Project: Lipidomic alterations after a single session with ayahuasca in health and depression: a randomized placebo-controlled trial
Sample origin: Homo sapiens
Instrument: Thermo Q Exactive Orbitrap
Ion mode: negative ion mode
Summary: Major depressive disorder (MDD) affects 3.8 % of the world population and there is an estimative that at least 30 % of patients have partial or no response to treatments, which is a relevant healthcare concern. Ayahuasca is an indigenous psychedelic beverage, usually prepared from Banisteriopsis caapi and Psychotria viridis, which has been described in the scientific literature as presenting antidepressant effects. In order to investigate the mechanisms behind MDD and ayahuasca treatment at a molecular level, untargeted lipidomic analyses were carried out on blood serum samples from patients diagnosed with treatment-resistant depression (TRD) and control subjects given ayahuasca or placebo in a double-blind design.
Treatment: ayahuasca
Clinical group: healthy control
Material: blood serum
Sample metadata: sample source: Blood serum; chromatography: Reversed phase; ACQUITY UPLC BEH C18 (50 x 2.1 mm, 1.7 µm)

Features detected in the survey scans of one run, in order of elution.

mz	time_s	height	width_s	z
336.8937	110	8.2e4	22	-
190.8946	111	1.2e5	56	-
236.9530	111	1.0e5	14	-
172.9656	111	9.3e4	27	-
881.2138	112	1.2e5	9	1
139.0071	112	7.7e4	83	-
141.0082	114	3.4e5	6	-
255.9602	114	2.5e5	19	-
147.9629	114	2.0e5	149	-
141.0065	114	1.9e5	7	-
168.0026	114	1.4e5	6	-
556.8566	114	1.3e5	11	-
194.9398	114	2.9e5	7	-
297.0079	114	1.7e5	7	-
522.8975	114	1.2e5	5	-
198.9755	114	1.1e5	8	-
398.9272	114	1.0e5	8	-
416.8836	114	8.2e4	6	-
329.1605	114	7.6e4	66	-
127.9965	115	4.8e5	5	-
522.9520	115	4.7e5	4	1
500.9159	115	4.4e5	5	1
463.0120	115	4.3e5	4	-
478.9337	115	4.1e5	6	1
263.0124	115	3.7e5	5	-
362.9816	115	3.7e5	5	-
500.9702	115	3.7e5	4	-
485.0032	115	3.0e5	4	-
427.0182	115	2.9e5	4	-
604.9550	115	2.3e5	5	-
129.9759	115	2.1e5	4	-
582.9186	115	2.1e5	4	-
256.9579	115	1.8e5	11	-
578.8928	115	1.7e5	5	-
715.0384	115	1.7e5	4	-
582.9729	115	1.7e5	4	-
545.0153	115	1.6e5	4	-
364.9510	115	1.3e5	5	-
410.9871	115	1.2e5	4	-
440.8944	115	1.1e5	4	-
194.9885	115	1.0e5	4	-
337.2360	115	1.0e5	11	-
176.9836	115	9.2e4	11	-
393.1710	115	8.6e4	7	-
374.9199	115	8.4e4	13	-
415.2338	115	8.2e4	9	-
446.9545	115	7.6e4	4	-
239.2013	115	7.3e4	7	-
200.9451	116	4.1e5	8	-
282.9482	116	3.2e5	6	-
181.0093	116	3.1e5	6	-
537.0166	116	2.9e5	4	-
496.8903	116	2.5e5	7	-
118.9695	116	2.4e5	11	-
280.9787	116	2.1e5	4	-
444.9845	116	1.7e5	4	-
314.9819	116	1.5e5	13	-
283.0285	116	1.4e5	7	-
301.2172	116	1.3e5	6	-
426.9329	116	1.1e5	5	-
344.9302	116	1.1e5	4	-
183.0047	116	1.0e5	19	-
578.8376	116	9.5e4	6	-
330.9997	116	9.4e4	4	-
282.9757	116	9.3e4	3	-
434.9410	116	9.1e4	7	-
136.0166	116	8.1e4	20	-
155.0325	116	8.0e4	10	-
638.8591	116	7.7e4	7	-
403.2333	116	7.6e4	5	-
171.0275	116	7.4e4	4	-
336.9095	117	4.6e5	10	1
148.9700	117	3.5e5	275	-
364.9784	117	1.5e5	3	-
660.8403	117	1.2e5	4	-
417.3220	117	8.7e4	37	-
124.0015	117	8.3e4	4	-
560.9370	117	8.2e4	4	-
404.8973	117	8.2e4	4	-
486.9002	117	7.7e4	4	-
414.8869	117	4.4e5	27	1
144.0277	117	2.6e5	13	-
396.8761	117	1.5e5	19	-
397.9308	117	1.4e5	17	-
174.0019	117	1.4e5	6	-
197.9631	118	4.0e5	10	-
231.1753	118	1.6e5	7	-
327.0004	118	9.5e4	15	-
145.0869	118	8.1e4	33	-
616.8230	118	7.5e4	7	-
230.0281	119	2.2e5	6	-
197.0203	119	9.0e4	17	-
434.8865	119	7.6e4	5	-
140.9738	120	1.5e5	9	-
172.9501	120	8.6e4	6	-
534.8202	121	1.1e5	73	-
142.0121	123	7.3e4	91	-
247.1701	123	1.6e5	6	-
172.9653	124	8.7e4	9	-
275.9711	124	8.0e4	8	-
243.1600	124	7.5e4	111	-
430.8606	125	7.7e4	11	-
172.9500	126	8.7e4	13	-
118.0411	127	8.9e4	59	-
146.9598	128	1.4e5	22	-
172.9502	128	9.2e4	4	-
271.1188	128	8.3e4	44	-
131.0349	128	8.2e4	16	-
309.2046	129	1.9e5	6	-
323.1895	131	9.9e4	7	-
173.0455	131	8.8e4	60	-
140.9730	134	1.5e5	6	-
149.0607	134	7.6e4	87	-
123.0564	134	7.5e4	64	-
300.9121	136	9.1e4	78	-
271.2280	136	8.9e4	72	-
275.9712	136	7.5e4	22	-
144.0277	137	1.2e5	11	-
214.9685	137	7.4e4	107	-
589.3380	138	1.2e5	6	-
430.8604	138	9.8e4	10	-
352.9379	138	9.2e4	7	-
117.0194	138	7.9e4	73	-
142.9751	138	7.7e4	22	-
158.9889	139	2.6e5	10	-
330.9016	139	1.7e5	16	-
270.9350	139	1.2e5	13	-
229.1443	140	7.4e4	66	-
408.8790	140	8.5e4	13	-
470.2808	141	8.5e4	7	-
146.9608	143	1.2e5	4	-
172.9500	143	8.7e4	17	-
470.2786	143	7.7e4	31	-
307.1222	144	2.2e5	4	-
350.8500	144	8.2e4	41	-
141.0628	145	1.4e5	5	-
113.0608	145	1.2e5	5	-
654.8079	145	1.0e5	65	-
335.2205	145	2.2e5	7	-
155.1077	146	9.0e4	122	-
229.0448	146	8.5e4	31	-
349.2050	147	1.4e5	7	-
512.8383	148	1.2e5	71	-
165.0408	148	8.2e4	105	-
146.9596	149	1.2e5	8	-
467.3119	151	2.0e5	10	-
334.9927	151	9.5e4	61	-
285.2072	151	7.2e4	32	-
225.1130	151	7.2e4	15	-
172.9656	154	9.6e4	46	-
249.1496	154	7.6e4	70	-
234.9287	156	1.3e5	76	-
141.0627	156	1.1e5	7	-
291.1965	156	8.8e4	5	-
274.9717	157	4.2e5	89	-
141.0114	157	3.2e5	16	-
146.9597	157	1.3e5	14	-
172.9500	157	8.9e4	8	-
352.8570	158	8.5e4	21	-
360.8788	159	7.3e4	44	-
394.9028	160	7.2e4	15	-
550.7688	160	7.6e4	60	-
141.0113	161	2.9e5	29	-
274.8792	161	9.2e4	17	-
140.9864	161	9.2e4	47	-
434.8611	162	4.9e5	78	1
134.8651	162	7.3e4	4	-
430.8355	163	2.0e5	73	-
294.9425	164	8.3e4	83	-
431.3013	165	1.2e5	5	-
172.9501	166	8.6e4	19	-
129.0193	167	8.9e4	37	-
315.9272	169	4.1e5	194	-
294.8882	169	2.8e5	85	-
141.0629	169	1.2e5	14	-
146.9599	170	1.5e5	13	-
140.9731	170	1.4e5	4	-
165.0192	170	8.1e4	81	-
149.0094	170	7.8e4	58	-
312.8988	171	2.8e5	89	-
375.8939	171	1.9e5	116	-
572.8054	171	1.5e5	48	-
470.8279	171	9.4e4	51	-
352.9486	172	1.2e5	83	-
136.9360	172	7.7e4	24	-
311.9015	174	4.4e5	86	-
508.8124	174	1.8e5	42	-
293.9454	174	1.2e5	62	-
448.8460	174	1.1e5	86	-
494.8278	174	1.0e5	78	-
453.1980	174	7.5e4	6	-
375.2207	174	4.1e5	7	1
140.9718	177	1.4e5	18	-
393.9041	178	2.0e5	140	-
293.8910	179	3.7e5	137	-
141.0112	181	2.8e5	12	-
172.9500	181	8.2e4	7	-
524.2780	182	1.2e5	6	-
367.8856	182	7.8e4	24	-
431.8349	182	7.3e4	67	-
